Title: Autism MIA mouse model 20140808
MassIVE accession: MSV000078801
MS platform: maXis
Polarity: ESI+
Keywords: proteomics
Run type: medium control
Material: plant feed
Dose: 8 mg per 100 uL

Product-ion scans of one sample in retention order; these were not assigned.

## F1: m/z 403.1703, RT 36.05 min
122.983 / 188; 136.062 / 163; 165.050 / 145; 184.077 / 220; 191.063 / 156; 209.135 / 149; 248.983 / 160; 249.083 / 354; 250.085 / 216; 261.225 / 142; 264.270 / 142; 267.157 / 149; 271.063 / 613; 286.088 / 1000; 288.085 / 138; 365.225 / 142; 401.255 / 138; 401.345 / 270

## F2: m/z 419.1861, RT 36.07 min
119.084 / 615; 130.022 / 769; 162.138 / 707; 184.076 / 631; 199.128 / 831; 221.056 / 862; 243.115 / 554; 293.133 / 723; 308.902 / 631; 310.144 / 754; 314.221 / 631; 333.184 / 631; 348.889 / 646; 349.235 / 800; 352.973 / 693; 384.696 / 1000; 417.261 / 769; 417.301 / 862

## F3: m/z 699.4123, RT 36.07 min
104.111 / 211; 179.121 / 222; 207.113 / 211; 229.164 / 222; 278.136 / 230; 283.184 / 253; 294.176 / 222; 301.141 / 441; 301.197 / 226; 364.204 / 215; 371.158 / 375; 383.239 / 218; 419.183 / 322; 439.339 / 379; 443.500 / 215; 563.599 / 253; 566.014 / 238; 699.403 / 1000

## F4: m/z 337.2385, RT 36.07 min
133.984 / 308; 207.101 / 391; 207.105 / 293; 208.103 / 331; 278.916 / 248; 281.176 / 384; 281.867 / 256; 293.164 / 278; 295.201 / 263; 297.128 / 376; 317.863 / 384; 328.705 / 233; 335.131 / 256; 335.192 / 301; 335.228 / 361; 335.261 / 278; 335.315 / 248; 337.235 / 1000

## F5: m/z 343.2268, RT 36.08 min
117.074 / 289; 121.102 / 220; 136.961 / 239; 169.099 / 233; 199.150 / 271; 203.091 / 264; 218.212 / 258; 219.143 / 333; 245.147 / 302; 286.184 / 251; 299.123 / 346; 301.137 / 918; 301.190 / 308; 325.263 / 226; 341.212 / 365; 341.282 / 220; 341.308 / 226; 343.226 / 1000

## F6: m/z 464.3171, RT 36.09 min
116.966 / 493; 136.023 / 714; 136.115 / 610; 159.062 / 688; 165.104 / 571; 184.069 / 675; 185.076 / 675; 191.184 / 545; 207.099 / 545; 219.085 / 571; 249.114 / 636; 271.063 / 571; 281.750 / 714; 299.081 / 545; 359.214 / 493; 395.269 / 610; 433.169 / 636; 462.305 / 1000

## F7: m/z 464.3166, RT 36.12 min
165.099 / 848; 172.954 / 576; 183.037 / 644; 189.089 / 1000; 207.095 / 576; 261.113 / 746; 298.978 / 644; 342.720 / 864; 350.820 / 661; 355.214 / 932; 377.753 / 627; 405.221 / 627; 407.201 / 729; 421.163 / 576; 426.263 / 712; 437.206 / 627; 442.152 / 593; 460.203 / 695

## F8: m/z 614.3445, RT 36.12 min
104.108 / 215; 133.104 / 190; 146.115 / 211; 216.924 / 194; 252.040 / 178; 301.137 / 186; 307.299 / 211; 318.203 / 235; 319.115 / 178; 319.221 / 304; 319.247 / 182; 341.308 / 304; 383.196 / 178; 399.245 / 206; 487.276 / 279; 488.276 / 251; 546.347 / 1000; 547.346 / 243

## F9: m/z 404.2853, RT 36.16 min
108.048 / 366; 137.134 / 366; 159.118 / 320; 166.054 / 562; 184.071 / 654; 188.068 / 327; 241.817 / 340; 242.232 / 294; 259.163 / 320; 264.282 / 359; 271.061 / 1000; 271.112 / 294; 272.063 / 588; 294.286 / 320; 340.285 / 882; 341.295 / 373; 401.343 / 307; 402.365 / 320

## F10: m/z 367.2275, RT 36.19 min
168.085 / 129; 185.979 / 112; 189.179 / 72; 250.165 / 75; 259.871 / 94; 265.230 / 94; 303.126 / 107; 314.986 / 121; 320.158 / 114; 324.331 / 90; 326.053 / 75; 343.262 / 96; 349.432 / 103; 365.137 / 140; 365.148 / 107; 365.207 / 173; 365.236 / 96; 367.225 / 1000

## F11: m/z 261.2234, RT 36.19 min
107.083 / 1000; 121.106 / 591; 121.124 / 705; 147.120 / 409; 163.150 / 420; 165.127 / 375; 190.155 / 443; 191.176 / 613; 205.120 / 489; 231.155 / 386; 232.291 / 500; 237.077 / 409; 243.212 / 523; 244.180 / 364; 245.185 / 295; 246.110 / 341; 247.110 / 579; 247.138 / 455

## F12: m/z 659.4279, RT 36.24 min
147.079 / 321; 188.111 / 302; 200.103 / 333; 205.145 / 346; 291.213 / 333; 339.216 / 327; 341.206 / 1000; 342.208 / 617; 367.224 / 685; 367.271 / 531; 407.314 / 302; 559.136 / 296; 631.393 / 296; 655.075 / 352; 656.386 / 809; 657.291 / 302; 657.439 / 370; 659.420 / 537

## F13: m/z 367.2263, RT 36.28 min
118.033 / 189; 146.113 / 163; 147.115 / 111; 151.032 / 140; 153.107 / 128; 177.984 / 117; 201.165 / 125; 222.122 / 128; 237.105 / 149; 259.233 / 105; 293.218 / 105; 307.254 / 157; 324.349 / 117; 354.199 / 122; 365.138 / 210; 365.198 / 210; 365.264 / 933; 367.223 / 1000

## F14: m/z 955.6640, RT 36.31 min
179.103 / 58; 217.091 / 61; 290.914 / 62; 341.207 / 1000; 342.208 / 194; 343.148 / 57; 371.222 / 62; 487.273 / 67; 505.317 / 93; 506.306 / 63; 524.361 / 62; 527.262 / 57; 546.356 / 195; 658.231 / 63; 659.422 / 776; 660.426 / 233; 661.427 / 128; 663.461 / 64

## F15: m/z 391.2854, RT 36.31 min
91.053 / 477; 149.024 / 422; 156.097 / 376; 196.117 / 495; 208.828 / 468; 229.026 / 413; 301.218 / 440; 303.189 / 339; 319.176 / 330; 331.184 / 431; 351.081 / 404; 351.172 / 339; 352.167 / 312; 355.271 / 807; 367.178 / 321; 386.044 / 367; 389.195 / 1000; 389.288 / 477

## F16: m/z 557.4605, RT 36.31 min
57.933 / 606; 104.103 / 639; 105.071 / 852; 110.136 / 623; 137.129 / 705; 145.102 / 1000; 170.970 / 705; 194.166 / 754; 241.193 / 606; 244.087 / 623; 272.296 / 787; 305.858 / 705; 396.346 / 623; 415.208 / 754; 513.374 / 639; 514.100 / 623; 517.262 / 803; 555.342 / 918

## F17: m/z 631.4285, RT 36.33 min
66.048 / 606; 137.097 / 545; 163.079 / 475; 201.109 / 455; 289.106 / 586; 295.249 / 444; 299.192 / 465; 324.256 / 465; 335.192 / 1000; 335.248 / 808; 337.242 / 465; 341.206 / 606; 353.199 / 748; 354.192 / 485; 611.418 / 565; 619.441 / 485; 628.398 / 495; 631.436 / 616

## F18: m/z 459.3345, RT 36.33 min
122.093 / 190; 140.957 / 203; 161.131 / 217; 184.099 / 199; 199.170 / 186; 243.125 / 181; 283.121 / 199; 301.253 / 181; 313.953 / 159; 342.198 / 177; 361.231 / 164; 411.403 / 164; 415.338 / 208; 423.304 / 243; 424.209 / 168; 441.341 / 177; 457.460 / 177; 459.329 / 1000

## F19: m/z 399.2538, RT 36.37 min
72.961 / 89; 149.029 / 93; 188.107 / 93; 221.190 / 101; 250.124 / 109; 256.117 / 120; 264.056 / 97; 264.279 / 113; 274.737 / 101; 282.161 / 91; 301.139 / 111; 341.207 / 109; 345.251 / 101; 352.338 / 95; 372.012 / 111; 372.115 / 118; 397.745 / 91; 399.250 / 1000

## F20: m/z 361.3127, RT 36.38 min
109.070 / 647; 118.068 / 431; 129.067 / 480; 133.102 / 373; 139.076 / 627; 152.094 / 333; 169.097 / 441; 184.109 / 461; 187.106 / 539; 197.138 / 412; 204.115 / 569; 232.137 / 441; 269.223 / 402; 269.301 / 441; 295.169 / 765; 359.222 / 833; 359.254 / 1000; 361.314 / 451

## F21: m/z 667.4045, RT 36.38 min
129.094 / 207; 175.130 / 219; 184.072 / 167; 205.120 / 185; 226.953 / 211; 286.689 / 252; 319.225 / 418; 327.812 / 185; 341.214 / 233; 371.163 / 1000; 371.213 / 200; 372.168 / 941; 372.952 / 233; 373.160 / 185; 374.307 / 344; 449.527 / 200; 504.311 / 178; 595.383 / 219

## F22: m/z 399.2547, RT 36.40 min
95.006 / 71; 95.070 / 65; 143.016 / 112; 184.074 / 70; 188.106 / 83; 217.141 / 64; 223.060 / 61; 224.079 / 61; 237.108 / 68; 242.161 / 80; 270.114 / 71; 271.161 / 61; 273.176 / 80; 299.147 / 61; 301.156 / 81; 314.732 / 72; 357.208 / 80; 399.251 / 1000

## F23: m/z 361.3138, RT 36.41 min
119.086 / 566; 127.012 / 684; 173.083 / 592; 183.128 / 539; 189.169 / 671; 201.024 / 487; 203.133 / 421; 214.092 / 421; 216.102 / 513; 232.136 / 526; 244.167 / 579; 246.232 / 513; 263.155 / 737; 270.301 / 526; 305.114 / 539; 338.217 / 526; 359.224 / 1000; 359.254 / 711

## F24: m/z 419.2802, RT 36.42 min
137.027 / 132; 161.134 / 135; 170.889 / 142; 246.154 / 112; 249.212 / 112; 271.214 / 127; 303.227 / 155; 305.191 / 129; 319.223 / 1000; 320.230 / 289; 320.272 / 107; 321.255 / 124; 350.247 / 124; 356.145 / 114; 367.167 / 135; 372.180 / 152; 381.139 / 117; 419.275 / 891

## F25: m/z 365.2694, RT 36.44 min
46.056 / 136; 109.879 / 142; 135.076 / 146; 145.095 / 146; 151.149 / 123; 203.060 / 168; 254.280 / 139; 257.146 / 210; 279.241 / 149; 317.239 / 165; 322.818 / 139; 334.391 / 184; 352.218 / 126; 355.323 / 197; 363.152 / 139; 363.187 / 146; 363.252 / 440; 365.265 / 1000

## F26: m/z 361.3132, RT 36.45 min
121.098 / 426; 131.051 / 445; 157.105 / 380; 190.863 / 315; 288.108 / 361; 294.245 / 435; 307.352 / 389; 321.240 / 370; 329.810 / 333; 341.315 / 324; 346.271 / 343; 352.659 / 324; 356.239 / 315; 359.086 / 370; 359.169 / 370; 359.219 / 1000; 359.282 / 343; 361.318 / 370

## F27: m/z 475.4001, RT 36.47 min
118.997 / 362; 121.021 / 379; 144.103 / 414; 160.120 / 422; 183.112 / 405; 189.166 / 422; 241.118 / 371; 274.153 / 466; 275.122 / 448; 341.205 / 1000; 341.256 / 388; 342.211 / 604; 435.253 / 457; 451.337 / 362; 457.382 / 457; 473.316 / 396; 473.353 / 474; 475.401 / 491

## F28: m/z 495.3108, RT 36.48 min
133.060 / 377; 197.034 / 396; 202.117 / 415; 325.184 / 425; 359.282 / 387; 359.339 / 377; 364.260 / 434; 409.182 / 472; 428.318 / 396; 445.160 / 387; 452.293 / 425; 452.394 / 434; 456.061 / 377; 473.395 / 613; 475.405 / 490; 481.313 / 462; 492.866 / 415; 495.307 / 1000

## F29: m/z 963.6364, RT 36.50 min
180.139 / 126; 284.048 / 113; 300.262 / 117; 321.222 / 96; 341.209 / 143; 342.213 / 99; 371.163 / 1000; 372.163 / 268; 373.161 / 138; 383.114 / 103; 390.177 / 109; 427.298 / 105; 435.262 / 130; 637.439 / 109; 667.398 / 482; 668.398 / 109; 669.410 / 161; 807.426 / 143

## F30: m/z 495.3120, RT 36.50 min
108.931 / 314; 137.136 / 283; 160.080 / 333; 199.097 / 333; 203.062 / 302; 203.127 / 271; 204.095 / 346; 205.159 / 277; 216.142 / 308; 218.153 / 264; 231.149 / 314; 271.037 / 277; 275.092 / 271; 435.287 / 289; 477.129 / 283; 479.279 / 283; 492.326 / 327; 495.311 / 1000

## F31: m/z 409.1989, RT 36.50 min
156.096 / 167; 159.110 / 195; 173.119 / 167; 184.072 / 339; 217.082 / 183; 259.162 / 187; 264.265 / 159; 265.275 / 163; 311.210 / 251; 327.876 / 175; 340.158 / 171; 341.203 / 1000; 342.204 / 303; 342.233 / 199; 406.226 / 159; 406.724 / 243; 407.169 / 167; 407.280 / 490

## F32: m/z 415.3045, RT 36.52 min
131.033 / 201; 136.111 / 244; 141.013 / 211; 165.101 / 196; 204.104 / 220; 235.094 / 215; 293.137 / 239; 319.227 / 411; 319.286 / 230; 339.304 / 225; 349.302 / 206; 353.197 / 215; 379.254 / 230; 385.981 / 220; 397.309 / 239; 412.254 / 234; 413.268 / 302; 415.301 / 1000

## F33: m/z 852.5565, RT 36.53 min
181.045 / 161; 184.072 / 1000; 185.090 / 182; 234.162 / 214; 239.805 / 246; 283.167 / 165; 297.189 / 165; 316.991 / 165; 389.282 / 182; 399.742 / 214; 412.157 / 189; 414.778 / 214; 443.328 / 165; 497.278 / 207; 589.389 / 165; 791.696 / 165; 850.584 / 256; 852.557 / 414

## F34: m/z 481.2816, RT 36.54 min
53.993 / 562; 146.115 / 548; 158.056 / 644; 179.057 / 822; 189.117 / 603; 190.007 / 699; 216.060 / 589; 273.235 / 630; 341.310 / 1000; 342.304 / 603; 364.227 / 644; 389.164 / 685; 439.317 / 589; 460.357 / 685; 467.367 / 753; 478.334 / 644; 479.341 / 767; 479.400 / 658

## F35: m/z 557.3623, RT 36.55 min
107.085 / 378; 127.001 / 395; 133.097 / 412; 167.098 / 370; 185.074 / 420; 186.093 / 412; 277.122 / 487; 308.238 / 412; 340.870 / 412; 342.216 / 386; 453.334 / 437; 535.790 / 521; 543.505 / 386; 544.536 / 412; 554.362 / 1000; 555.319 / 546; 555.380 / 370; 557.355 / 521

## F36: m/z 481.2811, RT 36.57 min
109.101 / 241; 163.013 / 206; 173.067 / 201; 183.107 / 251; 188.098 / 226; 257.197 / 216; 262.316 / 196; 311.273 / 196; 319.219 / 201; 333.388 / 251; 341.308 / 236; 343.210 / 256; 345.237 / 266; 385.254 / 236; 449.249 / 196; 479.277 / 372; 479.370 / 206; 481.281 / 1000

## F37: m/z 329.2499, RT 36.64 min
95.064 / 210; 112.902 / 205; 145.100 / 205; 155.149 / 254; 173.131 / 371; 174.136 / 215; 209.150 / 205; 216.134 / 215; 223.176 / 219; 225.066 / 249; 240.144 / 234; 261.158 / 234; 303.296 / 234; 312.193 / 259; 312.306 / 215; 313.280 / 229; 327.247 / 532; 329.245 / 1000

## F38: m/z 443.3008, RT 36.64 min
135.117 / 151; 137.131 / 176; 163.124 / 168; 165.966 / 158; 202.117 / 172; 245.103 / 194; 263.241 / 194; 264.241 / 186; 274.186 / 186; 279.155 / 204; 280.215 / 161; 292.126 / 183; 375.249 / 602; 425.282 / 176; 440.256 / 165; 441.133 / 158; 441.284 / 211; 443.305 / 1000

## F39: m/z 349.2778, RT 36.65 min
90.975 / 422; 95.087 / 578; 110.059 / 504; 131.047 / 459; 149.150 / 385; 157.099 / 605; 158.101 / 395; 177.120 / 404; 179.144 / 376; 180.153 / 367; 227.091 / 349; 261.219 / 367; 275.205 / 450; 293.143 / 395; 295.067 / 358; 301.221 / 422; 329.247 / 422; 347.210 / 1000

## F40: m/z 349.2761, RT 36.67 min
173.094 / 354; 177.165 / 354; 179.150 / 370; 180.150 / 331; 184.109 / 339; 240.187 / 339; 255.996 / 394; 261.217 / 457; 291.196 / 433; 311.196 / 370; 312.204 / 559; 334.267 / 331; 335.252 / 614; 347.157 / 354; 347.218 / 1000; 347.258 / 630; 347.305 / 386; 347.360 / 346

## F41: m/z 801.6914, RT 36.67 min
109.103 / 189; 179.113 / 207; 184.075 / 1000; 185.077 / 207; 201.168 / 175; 202.111 / 193; 241.103 / 204; 292.841 / 222; 318.210 / 178; 337.223 / 185; 377.289 / 215; 405.105 / 175; 408.752 / 269; 424.270 / 204; 476.786 / 211; 563.859 / 178; 749.545 / 182; 799.573 / 316

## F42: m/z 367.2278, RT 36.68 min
105.966 / 175; 172.142 / 182; 176.155 / 178; 189.130 / 196; 202.123 / 339; 202.142 / 175; 252.147 / 196; 253.067 / 224; 268.094 / 252; 275.205 / 178; 296.141 / 206; 297.131 / 189; 300.888 / 161; 324.331 / 161; 350.198 / 171; 365.198 / 231; 365.262 / 245; 367.223 / 1000

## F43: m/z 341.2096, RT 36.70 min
91.053 / 121; 106.038 / 129; 107.037 / 116; 131.086 / 110; 134.067 / 105; 142.866 / 137; 161.129 / 116; 187.095 / 110; 188.108 / 271; 189.110 / 387; 216.138 / 672; 217.140 / 1000; 218.150 / 110; 326.272 / 132; 339.192 / 177; 339.281 / 108; 339.348 / 148; 341.209 / 702

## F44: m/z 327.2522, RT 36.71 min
145.107 / 95; 156.134 / 90; 170.021 / 103; 179.185 / 113; 197.137 / 135; 199.108 / 138; 217.144 / 100; 241.894 / 110; 251.175 / 130; 264.149 / 125; 274.179 / 145; 293.212 / 108; 308.245 / 113; 311.227 / 105; 312.239 / 93; 325.209 / 105; 325.233 / 178; 327.252 / 1000

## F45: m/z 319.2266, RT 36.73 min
96.986 / 62; 131.086 / 56; 158.158 / 53; 180.011 / 62; 193.084 / 71; 193.120 / 49; 220.752 / 62; 223.098 / 76; 228.252 / 73; 266.722 / 36; 270.919 / 71; 303.369 / 66; 316.322 / 59; 317.157 / 50; 317.209 / 186; 317.253 / 56; 317.334 / 57; 319.224 / 1000

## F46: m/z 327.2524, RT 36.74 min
119.084 / 357; 121.104 / 421; 124.035 / 322; 137.059 / 371; 139.109 / 314; 145.066 / 343; 145.107 / 364; 156.136 / 343; 207.118 / 322; 246.088 / 322; 267.180 / 329; 282.277 / 357; 286.288 / 300; 306.133 / 307; 311.196 / 322; 325.268 / 329; 325.313 / 379; 327.252 / 1000

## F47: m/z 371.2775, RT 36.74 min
95.088 / 363; 95.935 / 402; 109.074 / 520; 119.036 / 735; 120.019 / 549; 257.108 / 559; 257.231 / 441; 296.141 / 382; 296.203 / 372; 297.133 / 490; 324.242 / 529; 359.312 / 520; 366.070 / 392; 368.423 / 588; 369.239 / 843; 369.365 / 510; 369.441 / 392; 371.281 / 1000

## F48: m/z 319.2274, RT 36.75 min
133.832 / 59; 147.119 / 74; 174.094 / 106; 185.063 / 97; 197.009 / 99; 221.124 / 88; 223.090 / 99; 225.093 / 104; 230.258 / 108; 264.052 / 72; 277.148 / 77; 278.268 / 65; 279.231 / 176; 279.916 / 59; 316.248 / 72; 317.157 / 90; 317.206 / 79; 319.224 / 1000

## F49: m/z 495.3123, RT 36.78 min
104.109 / 392; 133.086 / 307; 146.065 / 366; 148.072 / 294; 162.036 / 307; 195.004 / 314; 204.155 / 274; 218.163 / 320; 226.953 / 340; 242.243 / 301; 347.153 / 386; 394.286 / 320; 446.853 / 301; 481.206 / 288; 489.816 / 412; 492.262 / 412; 492.800 / 281; 495.308 / 1000

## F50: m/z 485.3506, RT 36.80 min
103.056 / 324; 113.109 / 425; 121.061 / 360; 134.088 / 388; 164.117 / 374; 177.111 / 1000; 209.131 / 475; 216.149 / 324; 231.147 / 446; 253.153 / 309; 271.181 / 338; 291.231 / 410; 334.224 / 331; 341.304 / 388; 427.176 / 331; 482.289 / 353; 482.799 / 353; 485.353 / 856

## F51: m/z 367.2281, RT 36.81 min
128.963 / 626; 156.089 / 542; 159.078 / 590; 162.115 / 566; 168.092 / 590; 175.156 / 675; 185.131 / 639; 187.101 / 819; 196.231 / 530; 222.906 / 735; 232.986 / 651; 240.116 / 530; 285.956 / 711; 298.133 / 687; 365.101 / 663; 365.130 / 626; 365.207 / 916; 365.268 / 1000

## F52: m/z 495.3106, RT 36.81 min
123.045 / 383; 137.055 / 383; 147.001 / 443; 173.064 / 409; 175.003 / 443; 181.080 / 374; 198.225 / 548; 216.073 / 409; 219.124 / 513; 221.125 / 374; 329.113 / 391; 357.287 / 400; 391.208 / 391; 475.740 / 409; 477.243 / 409; 481.191 / 443; 492.810 / 496; 495.314 / 1000

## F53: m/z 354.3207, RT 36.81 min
141.113 / 291; 182.892 / 217; 187.052 / 314; 189.946 / 269; 227.130 / 286; 241.919 / 240; 245.225 / 229; 261.213 / 246; 290.226 / 229; 311.274 / 223; 313.290 / 229; 314.295 / 223; 331.303 / 1000; 333.988 / 229; 341.171 / 257; 342.165 / 240; 348.793 / 257; 349.317 / 371

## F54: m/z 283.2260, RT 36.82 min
81.083 / 112; 107.105 / 131; 147.006 / 150; 153.129 / 197; 177.169 / 153; 181.155 / 125; 195.165 / 166; 201.165 / 131; 213.188 / 181; 219.174 / 119; 223.128 / 116; 249.225 / 188; 265.282 / 119; 267.219 / 116; 267.262 / 150; 267.294 / 119; 280.896 / 125; 283.224 / 1000

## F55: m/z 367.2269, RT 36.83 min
100.851 / 509; 132.067 / 444; 138.079 / 453; 145.100 / 416; 146.065 / 398; 162.102 / 453; 169.100 / 453; 171.811 / 398; 187.095 / 379; 201.160 / 694; 220.008 / 528; 239.143 / 463; 296.131 / 379; 312.193 / 444; 333.094 / 490; 333.319 / 426; 365.147 / 667; 365.263 / 1000

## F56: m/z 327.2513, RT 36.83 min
111.077 / 219; 137.062 / 315; 157.110 / 180; 159.095 / 275; 162.102 / 180; 202.123 / 247; 204.130 / 129; 260.936 / 264; 282.281 / 253; 285.277 / 214; 292.215 / 270; 293.219 / 146; 312.229 / 275; 324.185 / 259; 325.172 / 253; 325.217 / 247; 325.267 / 219; 327.253 / 1000

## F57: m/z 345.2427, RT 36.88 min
132.985 / 307; 155.107 / 295; 174.086 / 290; 180.075 / 267; 187.144 / 330; 198.092 / 523; 199.105 / 273; 202.122 / 477; 213.162 / 210; 214.811 / 222; 226.127 / 216; 239.097 / 227; 255.122 / 250; 272.135 / 222; 273.258 / 256; 301.215 / 284; 343.226 / 301; 345.238 / 1000

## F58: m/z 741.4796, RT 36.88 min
161.136 / 239; 203.011 / 235; 219.144 / 235; 224.145 / 244; 273.160 / 235; 292.847 / 274; 340.716 / 244; 342.864 / 235; 362.926 / 244; 366.215 / 252; 372.733 / 274; 375.021 / 291; 378.012 / 274; 401.266 / 278; 443.298 / 335; 455.276 / 261; 462.057 / 239; 741.471 / 1000

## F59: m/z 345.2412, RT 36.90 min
75.043 / 313; 136.043 / 340; 165.091 / 238; 173.088 / 326; 174.091 / 374; 175.150 / 259; 183.069 / 347; 187.092 / 313; 198.088 / 313; 199.090 / 306; 207.141 / 279; 244.136 / 299; 272.132 / 456; 277.175 / 279; 310.225 / 306; 329.152 / 299; 343.236 / 286; 345.236 / 1000

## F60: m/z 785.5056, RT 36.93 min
184.073 / 1000; 185.077 / 240; 203.139 / 111; 233.207 / 117; 317.200 / 145; 322.153 / 113; 330.731 / 123; 341.205 / 138; 369.245 / 128; 435.320 / 115; 441.270 / 140; 456.945 / 128; 465.303 / 138; 483.397 / 115; 760.178 / 113; 782.196 / 130; 783.545 / 166; 785.499 / 298

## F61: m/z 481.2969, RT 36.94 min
137.061 / 442; 175.095 / 348; 203.089 / 507; 204.058 / 341; 283.187 / 377; 338.868 / 333; 345.235 / 949; 346.272 / 413; 358.197 / 362; 361.196 / 384; 390.360 / 623; 429.219 / 355; 437.314 / 391; 449.268 / 471; 470.276 / 406; 478.324 / 326; 478.785 / 435; 479.278 / 1000

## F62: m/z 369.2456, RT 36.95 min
110.096 / 788; 115.091 / 904; 119.088 / 1000; 146.105 / 884; 167.060 / 788; 173.129 / 750; 177.170 / 769; 182.104 / 1000; 183.190 / 846; 197.973 / 1000; 243.155 / 788; 243.940 / 980; 309.272 / 788; 310.890 / 865; 311.196 / 827; 331.194 / 846; 338.173 / 750; 367.224 / 980

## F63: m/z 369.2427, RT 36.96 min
105.073 / 187; 144.095 / 226; 209.110 / 196; 251.131 / 174; 283.157 / 157; 287.285 / 157; 299.057 / 183; 311.122 / 243; 324.317 / 192; 326.232 / 153; 327.192 / 200; 329.163 / 153; 330.659 / 157; 351.293 / 170; 356.167 / 170; 367.229 / 272; 367.261 / 213; 369.239 / 1000

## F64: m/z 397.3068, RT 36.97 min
95.088 / 335; 121.062 / 297; 131.165 / 291; 133.060 / 462; 134.067 / 323; 134.097 / 329; 198.091 / 291; 209.115 / 576; 271.155 / 1000; 296.192 / 285; 311.276 / 297; 351.248 / 297; 356.211 / 316; 377.316 / 329; 380.276 / 671; 381.267 / 310; 382.277 / 285; 384.251 / 316

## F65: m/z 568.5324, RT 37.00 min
104.072 / 202; 104.103 / 226; 111.079 / 177; 130.172 / 181; 146.123 / 247; 279.238 / 218; 281.850 / 177; 282.301 / 193; 309.278 / 543; 310.287 / 235; 311.298 / 214; 323.805 / 206; 346.264 / 173; 367.317 / 177; 446.223 / 185; 458.209 / 181; 513.288 / 342; 568.540 / 1000

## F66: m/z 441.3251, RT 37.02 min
95.084 / 54; 121.067 / 67; 133.086 / 59; 134.090 / 62; 151.076 / 56; 163.076 / 61; 163.145 / 53; 245.231 / 65; 267.906 / 56; 286.137 / 69; 315.181 / 243; 318.665 / 70; 375.250 / 1000; 376.254 / 310; 403.362 / 56; 411.217 / 58; 439.213 / 67; 441.322 / 88

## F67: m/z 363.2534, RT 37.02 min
53.014 / 384; 135.115 / 233; 158.965 / 281; 164.139 / 322; 192.137 / 281; 197.129 / 267; 226.971 / 294; 250.183 / 294; 300.283 / 301; 305.166 / 247; 312.039 / 315; 323.196 / 589; 324.188 / 281; 327.660 / 329; 341.208 / 315; 357.253 / 349; 361.242 / 507; 363.252 / 1000

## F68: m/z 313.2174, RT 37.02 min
117.069 / 201; 132.089 / 312; 135.117 / 279; 147.076 / 357; 159.115 / 266; 165.091 / 273; 171.084 / 253; 210.144 / 240; 213.164 / 266; 221.163 / 370; 223.143 / 292; 237.157 / 234; 265.197 / 364; 274.117 / 292; 283.211 / 305; 284.152 / 253; 311.224 / 279; 313.214 / 1000

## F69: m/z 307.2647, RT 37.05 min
91.054 / 365; 111.976 / 336; 121.008 / 212; 127.144 / 285; 205.111 / 343; 213.240 / 380; 223.119 / 263; 265.133 / 292; 276.142 / 307; 284.028 / 255; 284.252 / 168; 304.291 / 255; 305.013 / 204; 305.093 / 321; 305.159 / 978; 305.204 / 234; 305.245 / 1000; 305.304 / 358

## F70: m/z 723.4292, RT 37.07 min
177.113 / 146; 268.166 / 154; 277.844 / 173; 280.239 / 148; 307.202 / 195; 371.164 / 1000; 371.321 / 148; 372.168 / 267; 372.243 / 297; 373.167 / 179; 375.254 / 599; 522.826 / 179; 548.882 / 269; 684.475 / 170; 720.488 / 162; 721.392 / 181; 721.495 / 192; 721.590 / 162

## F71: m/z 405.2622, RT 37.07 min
109.097 / 209; 119.083 / 199; 120.158 / 214; 135.029 / 238; 147.064 / 180; 151.071 / 204; 184.072 / 223; 213.167 / 189; 266.121 / 267; 268.127 / 272; 292.269 / 204; 342.278 / 194; 345.243 / 214; 346.271 / 228; 354.053 / 214; 402.287 / 238; 402.762 / 204; 405.259 / 1000

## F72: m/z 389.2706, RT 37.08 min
123.079 / 103; 135.064 / 123; 149.024 / 103; 164.111 / 82; 167.034 / 67; 176.070 / 113; 223.057 / 103; 240.091 / 120; 249.162 / 75; 291.182 / 77; 295.248 / 72; 327.185 / 87; 338.799 / 125; 353.915 / 77; 371.244 / 111; 376.031 / 132; 387.300 / 101; 389.265 / 1000

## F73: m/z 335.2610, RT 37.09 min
77.001 / 164; 131.079 / 271; 138.151 / 253; 147.110 / 222; 198.220 / 147; 212.204 / 222; 220.182 / 187; 241.270 / 178; 244.217 / 209; 261.229 / 160; 271.017 / 133; 277.218 / 173; 332.325 / 151; 333.083 / 129; 333.198 / 164; 333.241 / 258; 333.338 / 227; 335.258 / 1000

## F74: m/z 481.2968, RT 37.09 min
129.987 / 1000; 137.066 / 556; 139.003 / 592; 164.071 / 556; 174.089 / 629; 186.063 / 629; 201.123 / 629; 283.150 / 605; 301.220 / 580; 310.179 / 642; 314.697 / 815; 347.164 / 778; 347.297 / 605; 355.192 / 592; 375.250 / 556; 381.205 / 876; 471.144 / 568; 478.294 / 592
